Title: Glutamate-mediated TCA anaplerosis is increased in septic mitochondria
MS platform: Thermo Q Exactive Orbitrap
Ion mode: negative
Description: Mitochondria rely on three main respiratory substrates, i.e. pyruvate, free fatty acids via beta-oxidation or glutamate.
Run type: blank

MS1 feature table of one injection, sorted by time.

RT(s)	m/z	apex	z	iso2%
1656	295.204	8.1e6	1	-
1656	143.072	4.3e6	-	-
1656	397.236	1.5e6	1	-
1656	201.150	5.0e6	1	-
1656	658.442	1.6e6	1	-
1656	408.207	1.2e6	-	-
1657	668.486	2.6e6	-	-
1657	677.486	1.5e6	1	-
1657	765.501	1.3e6	1	-
1657	775.464	5.9e6	1	16
1657	650.476	5.2e6	-	-
1657	81.728	3.5e6	-	-
1657	717.517	1.5e6	1	-
1657	199.135	1.5e6	-	-
1657	636.460	1.4e6	1	-
1658	249.150	9.5e6	1	-
1658	213.150	1.4e6	-	-
1658	293.188	1.3e6	-	-
1658	449.265	1.2e7	1	5
1658	128.108	9.2e6	1	-
1658	279.209	4.1e6	1	-
1658	81.727	2.6e6	-	-
1658	430.257	1.5e6	-	-
1658	91.817	1.3e6	-	-
1659	297.219	7.3e6	1	-
1659	81.728	5.3e6	-	-
1659	663.471	2.7e6	-	-
1659	651.479	2.1e6	-	-
1659	81.840	2.1e6	-	-
1659	84.171	1.5e6	-	-
1659	81.839	1.4e6	-	-
1659	680.486	1.3e6	-	-
1660	666.470	4.0e6	1	-
1660	452.239	1.5e6	1	-
1660	369.320	1.2e6	-	-
1660	141.092	9.8e6	1	-
1660	367.276	5.4e6	1	-
1660	367.279	1.9e6	-	-
1660	654.507	1.8e6	1	-
1660	665.486	1.5e6	1	-
1660	326.317	1.3e6	-	-
1661	667.502	8.8e6	1	8
1661	312.219	5.6e6	1	-
1661	769.397	1.4e6	1	-
1662	263.166	1.2e7	1	-
1662	653.621	1.9e6	1	-
1662	716.556	1.3e6	1	-
1662	219.176	4.2e6	1	-
1662	408.311	3.9e6	1	-
1662	218.168	1.8e6	-	-
1663	237.138	5.2e6	1	-
1663	239.127	4.0e6	1	-
1663	287.224	2.2e6	1	-
1663	310.203	1.7e6	1	-
1663	286.240	1.4e6	-	-
1664	395.329	9.3e6	1	-
1664	184.171	5.1e6	-	-
1664	421.272	3.8e6	1	-
1664	222.114	1.4e6	-	-
1664	627.533	1.2e6	1	-
1664	349.251	6.6e6	1	-
1664	311.170	2.8e6	1	-
1664	198.101	1.8e6	-	-
1664	314.235	1.5e6	-	-
1664	369.277	1.4e6	-	-
1664	425.340	1.3e6	-	-
1665	391.261	3.0e6	1	-
1666	268.193	1.2e7	1	-
1666	197.098	1.1e7	-	-
1666	300.219	9.9e6	1	-
1666	208.135	3.3e6	1	-
1666	207.103	2.6e6	1	-
1666	405.277	1.9e6	1	-
1666	360.180	1.3e6	-	-
1666	222.151	9.3e6	1	-
1666	169.124	6.9e6	1	-
1666	353.282	6.0e6	1	-
1666	299.082	5.5e6	1	10
1666	239.060	5.2e6	-	-
1666	360.240	5.0e6	1	-
1666	339.164	4.2e6	1	-
1666	290.177	4.0e6	1	-
1666	321.172	3.5e6	1	-
1666	215.166	2.2e6	-	-
1666	190.124	1.4e6	-	-
1666	234.187	1.2e6	-	-
1666	251.154	1.2e6	-	-
1666	234.151	1.2e6	-	-
1667	241.182	1.1e7	1	-
1667	324.292	8.7e6	1	-
1667	352.214	3.4e6	1	-
1667	297.117	2.5e6	1	-
1668	370.261	8.9e6	1	-
1668	283.204	4.5e6	-	-
1668	157.135	4.1e6	1	-
1668	286.203	2.8e6	1	-
1668	315.266	2.7e6	1	-
1668	395.257	2.5e6	1	-
1668	217.145	2.1e6	-	-
1668	194.083	1.9e6	-	-
